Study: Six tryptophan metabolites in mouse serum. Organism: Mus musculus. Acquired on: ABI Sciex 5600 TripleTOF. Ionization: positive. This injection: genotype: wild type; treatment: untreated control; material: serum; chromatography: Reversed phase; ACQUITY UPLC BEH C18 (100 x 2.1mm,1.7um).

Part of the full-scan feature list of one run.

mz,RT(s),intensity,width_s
69.070,133,5.2e2,19
297.990,133,3.6e2,14
411.016,133,3.5e2,19
260.018,133,3.2e2,12
378.143,133,3.1e2,10
700.492,133,2.9e2,29
318.975,133,2.7e2,12
115.963,133,1.5e2,19
306.078,136,8.7e2,14
284.099,136,8.2e2,14
437.068,136,4.5e2,31
351.002,136,4.4e2,19
152.056,136,4.3e2,14
143.956,136,3.6e2,48
309.045,136,3.3e2,19
154.966,136,2.6e2,33
424.292,136,2.5e2,17
138.048,136,2.4e2,12
185.961,136,2.2e2,17
307.044,138,1.6e3,17
655.426,138,1.1e3,12
386.113,138,4.1e2,19
415.087,138,3.6e2,21
509.329,138,2.8e2,45
338.221,138,2.6e2,43
355.069,138,2.4e2,21
490.307,138,2.0e2,26
269.088,140,1.2e3,21
440.318,140,1.2e3,10
727.477,140,1.1e3,17
283.992,140,7.2e2,17
136.038,140,7.0e2,29
649.411,140,6.1e2,12
366.247,140,4.5e2,19
115.074,140,4.2e2,48
657.478,140,3.8e2,31
332.212,140,3.7e2,62
111.009,140,3.0e2,14
468.318,143,5.6e2,33
526.363,143,4.9e2,52
394.243,143,4.6e2,17
128.070,143,3.1e2,14
442.336,143,3.1e2,36
59.049,143,2.8e2,67
154.083,145,1.4e3,31
176.065,145,7.4e2,29
641.442,145,6.8e2,12
744.523,145,5.7e2,19
428.079,145,5.4e2,19
131.691,145,4.5e2,19
469.189,145,3.2e2,14
139.962,145,3.0e2,40
425.311,147,9.5e2,268
309.227,147,9.3e2,261
743.514,147,6.9e2,36
683.455,147,6.1e2,31
452.287,147,5.9e2,26
635.144,147,5.6e2,14
352.238,147,5.6e2,33
771.509,147,5.2e2,38
159.963,147,4.0e2,74
55.010,147,3.8e2,21
521.372,147,3.2e2,17
396.262,147,2.6e2,21
503.280,147,2.3e2,21
293.195,150,8.9e2,33
583.405,150,8.8e2,29
324.239,150,7.1e2,24
322.221,150,5.5e2,21
142.961,150,4.0e2,19
279.182,150,3.7e2,21
372.100,150,3.3e2,14
231.159,150,3.2e2,88
63.998,150,2.4e2,19
176.983,150,2.3e2,40
401.215,152,8.8e2,62
584.408,152,8.5e2,12
567.370,152,8.0e2,26
251.186,152,7.3e2,50
410.283,152,6.6e2,19
295.079,152,5.0e2,14
727.487,152,5.0e2,33
454.309,152,4.9e2,19
426.307,152,4.5e2,19
542.396,152,4.5e2,36
642.450,152,4.5e2,12
670.444,152,3.4e2,45
485.122,152,3.1e2,17
190.934,152,2.6e2,24
140.961,152,1.5e2,17
257.248,155,1.6e3,19
337.222,155,7.3e2,50
371.101,155,7.1e2,33
445.275,155,6.9e2,19
495.314,155,6.1e2,26
415.233,155,5.6e2,26
110.008,155,5.2e2,36
656.428,155,4.4e2,21
289.199,155,4.4e2,21
145.929,155,4.4e2,24
221.092,155,4.3e2,21
204.061,155,4.3e2,17
56.942,155,2.8e2,14
405.285,155,2.8e2,12
448.296,155,2.4e2,50
147.068,155,2.1e2,14
175.085,155,2.0e2,17
285.279,157,1.2e3,29
97.968,157,8.4e2,69
351.182,157,6.7e2,10
280.997,157,4.2e2,24
84.959,157,4.1e2,26
329.158,157,3.3e2,33
437.276,157,3.1e2,64
677.409,157,2.2e2,26
73.944,157,1.5e2,19
569.385,159,9.7e2,33
392.288,159,3.3e2,33
345.189,159,2.7e2,26
169.047,159,2.6e2,17
183.062,159,2.2e2,14
388.239,159,2.1e2,29
184.062,159,2.1e2,24
201.954,159,1.8e2,33
204.123,162,1.1e3,14
194.118,162,9.0e2,7
79.021,162,8.1e2,12
344.173,162,1.9e2,21
162.055,164,6.7e2,10
149.021,164,3.2e2,19
158.153,164,1.4e2,19
506.343,166,3.4e2,12
155.002,166,3.2e2,14
821.866,166,3.2e2,19
358.192,166,2.7e2,19
385.220,166,2.6e2,45
716.526,166,2.1e2,21
373.185,166,1.6e2,10
655.167,169,9.3e2,14
641.153,169,5.4e2,26
203.971,169,4.1e2,12
563.374,169,4.0e2,17
217.105,169,3.9e2,36
459.255,169,3.7e2,24
473.269,169,3.3e2,14
820.865,169,3.3e2,21
503.284,169,3.1e2,43
216.127,169,3.0e2,29
156.966,169,2.8e2,38
684.457,169,2.6e2,14
55.008,169,2.5e2,26
258.139,169,1.8e2,33
173.078,171,1.1e3,14
113.963,171,8.7e2,287
285.156,171,8.5e2,14
239.100,171,5.9e2,14
625.414,171,4.8e2,29
432.263,171,4.4e2,29
649.416,171,3.0e2,43
470.331,171,2.6e2,17
301.138,171,2.3e2,19
272.154,171,2.1e2,29
300.150,171,2.0e2,12
61.007,171,1.4e2,14
217.118,174,7.0e2,12
211.057,174,2.5e2,24
360.206,174,1.7e2,21
140.068,176,5.9e2,17
413.268,176,2.7e2,10
633.385,176,2.4e2,12
365.250,176,1.9e2,17
199.093,178,8.7e2,40
335.126,178,5.3e2,48
757.530,178,2.9e2,21
330.199,178,2.3e2,31
308.083,181,6.8e2,24
714.476,181,4.0e2,24
561.329,181,3.3e2,14
172.956,181,1.6e2,29
429.246,183,4.3e2,36
534.332,183,2.9e2,21
212.089,183,2.7e2,21
371.315,183,2.0e2,19
727.488,185,9.5e2,10
599.436,185,6.2e2,59
233.984,185,3.2e2,24
126.967,185,2.8e2,12
182.985,185,2.6e2,55
658.478,185,2.4e2,36
161.971,185,2.4e2,26
128.970,185,2.3e2,57
154.966,185,2.1e2,45
556.369,185,1.3e2,24
628.429,188,1.6e3,14
685.473,188,1.4e3,14
505.337,188,1.1e3,17
569.390,188,1.1e3,109
351.237,188,8.3e2,55
591.368,188,7.7e2,12
570.391,188,7.6e2,17
